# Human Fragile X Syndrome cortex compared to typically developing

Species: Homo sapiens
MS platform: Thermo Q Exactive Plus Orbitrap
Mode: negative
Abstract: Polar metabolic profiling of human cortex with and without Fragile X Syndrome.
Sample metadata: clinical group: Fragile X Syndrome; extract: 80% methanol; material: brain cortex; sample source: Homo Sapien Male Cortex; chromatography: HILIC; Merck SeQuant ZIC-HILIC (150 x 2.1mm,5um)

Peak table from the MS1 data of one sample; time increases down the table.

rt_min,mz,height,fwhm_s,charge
9.59,240.019,4.0e4,16,-
9.62,96.959,1.5e5,6,-
9.62,276.084,3.4e4,32,-
9.62,96.999,3.2e4,6,-
9.62,103.998,3.0e4,28,-
9.62,457.889,1.5e5,13,1
9.64,121.028,3.0e5,36,-
9.64,175.024,1.8e5,6,-
9.64,96.972,1.3e5,6,-
9.64,382.136,3.9e4,19,-
9.64,148.043,3.3e4,12,-
9.64,201.113,3.3e4,16,-
9.64,350.934,3.2e4,16,-
9.64,173.118,3.2e4,39,-
9.64,555.865,6.4e4,12,-
9.64,531.920,3.5e4,13,-
9.66,96.976,1.1e5,13,-
9.66,96.978,6.6e4,4,-
9.66,117.055,4.3e4,19,-
9.66,433.942,3.7e4,13,-
9.66,222.007,3.4e4,10,-
9.66,110.975,3.2e4,9,-
9.66,448.912,3.1e4,15,-
9.69,380.945,8.3e4,14,-
9.69,133.007,5.8e4,7,-
9.69,176.942,5.7e4,17,-
9.69,152.926,5.3e4,29,-
9.69,135.044,4.2e4,52,-
9.69,217.119,4.2e4,20,-
9.69,230.126,3.7e4,25,-
9.69,140.976,3.2e4,10,-
9.69,388.822,3.0e4,14,-
9.71,98.973,2.2e5,12,-
9.71,136.948,1.2e5,36,-
9.71,129.055,8.3e4,146,-
9.71,135.944,8.1e4,26,-
9.71,207.044,6.6e4,16,-
9.71,216.916,4.6e4,17,-
9.71,133.991,3.4e4,51,-
9.72,390.901,1.4e5,18,-
